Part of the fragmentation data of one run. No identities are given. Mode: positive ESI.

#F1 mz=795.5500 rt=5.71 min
- main peaks (>10%): 795.5497
- other peaks (<10%): 303.8941 321.9216 331.2115 373.2989 386.7343 396.7914 405.1406 408.7742 423.4954 443.1404 465.1218 510.8696 524.4543 525.8180 545.9418 547.1796 569.0756 577.5056 583.0767 584.6733 587.7864 593.0092 621.4977 641.8056 652.0464 663.0445 690.2126 693.4584 701.0156 702.8611 709.8381 719.2192 725.4866 779.3177 793.6454

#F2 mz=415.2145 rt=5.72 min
- main peaks (>10%): 105.0722 119.0826 120.0827 132.9900 133.0636 142.0755 162.0654 307.0980 334.0247 335.0986 348.6515 354.2032 355.1278 373.1682
- other peaks (<10%): 397.3942 409.1767

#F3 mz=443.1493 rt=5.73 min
- main peaks (>10%): 112.9571 129.9888 133.0174 160.1176 161.9689 167.9168 208.9837 210.0035 215.9315 221.8797 233.0848 241.0552 286.2545 301.0623 305.2102 336.9452 337.1088 387.0825 388.0959 441.1981

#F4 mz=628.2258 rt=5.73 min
- main peaks (>10%): 120.0892 232.0225 243.0488 291.9736 293.1549 297.9245 361.1252 361.1891 363.1246 367.1560 379.4339 379.6704 380.3727 384.1941 410.8286 443.1567 464.8252 477.8178 496.1053 520.2255 521.1999 521.2454 521.6998 525.2426 528.1522 560.3160 592.2367 592.8051 593.2464 594.2209 606.6177 618.7266 626.3293 628.2312
- other peaks (<10%): 441.0350 606.7060

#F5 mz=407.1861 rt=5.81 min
- main peaks (>10%): 103.0502 118.0437 136.0511 144.9224 159.0368 175.0425 181.0603 203.0708 206.9578 207.0180 209.2260 224.9175 240.8704 251.1686 307.0741 311.8321 315.9189 331.0805 333.0656 335.1793 349.1078 351.1202 405.1613
- other peaks (<10%): 227.8582 314.6643

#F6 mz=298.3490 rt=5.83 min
- main peaks (>10%): 121.0269 121.1035 127.8310 158.1895 185.1104 186.2223 196.8621 197.0604 210.0240 222.1262 275.0623 285.1784

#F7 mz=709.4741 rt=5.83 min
- main peaks (>10%): 107.9666 245.0739 261.3088 276.9271 295.8332 311.1259 311.1575 325.9410 358.8862 369.1577 371.1566 393.8554 406.9136 410.7810 417.8421 440.1293 450.7947 479.2249 482.2534 510.2045 518.1111 531.7131 534.8201 570.0688 580.2212 589.3368 594.7170 661.4666 662.4456 662.5020 675.4588 691.0397 707.3592 707.4648 707.9310 709.4756

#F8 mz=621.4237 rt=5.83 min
- main peaks (>10%): 173.0861 223.9066 230.1139 249.1317 259.8053 313.1790 316.9348 321.2116 324.8783 328.0969 353.1891 355.2381 356.1841 357.1487 360.1428 370.8844 389.0356 391.2410 395.1521 447.7867 460.8311 466.8407 480.3672 601.3411 621.4227
- other peaks (<10%): 317.0552 324.8352 402.3096

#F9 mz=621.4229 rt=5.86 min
- main peaks (>10%): 134.9991 192.9388 259.1032 319.8397 327.1926 327.9671 381.2123 385.9007 394.7842 404.1400 423.8235 436.1715 468.2049 555.8268 619.4402 621.4171
- other peaks (<10%): 305.9066 407.1866 557.2823

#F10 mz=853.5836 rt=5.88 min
- main peaks (>10%): 175.9810 226.9426 269.1266 282.0344 317.0623 357.1387 362.9318 363.1328 400.9255 415.1530 420.9356 443.2622 449.0595 453.1090 455.9052 459.3582 469.0579 483.1104 494.0778 500.1973 504.0595 522.0463 559.1161 561.1888 582.7936 586.7690 601.7852 643.7083 654.6871 667.0792 737.4368 744.0779 773.5727 809.0154 850.2064 853.5794

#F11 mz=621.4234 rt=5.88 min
- main peaks (>10%): 128.9473 209.9577 244.1276 278.8846 285.0507 285.1380 306.0562 321.1117 334.0213 337.1020 349.3246 371.1795 384.7957 399.1700 402.8367 413.1967 423.1954 440.7934 470.7880 540.9962 546.6725 553.2724 594.9984 595.4208

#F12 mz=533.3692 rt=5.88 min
- main peaks (>10%): 207.0407 228.1676 284.9264 292.8658 320.8727 321.2151 327.1854 349.1907 387.2397 387.8862 402.1459 409.7166 451.2934 494.2150 521.4280 529.2880 530.3829 533.3723
- other peaks (<10%): 190.8145

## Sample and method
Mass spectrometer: maXis
Material: natural product library compound MLS001076861
Run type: standard
Method: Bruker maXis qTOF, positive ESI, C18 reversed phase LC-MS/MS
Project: NIH Natural Products Library
MassIVE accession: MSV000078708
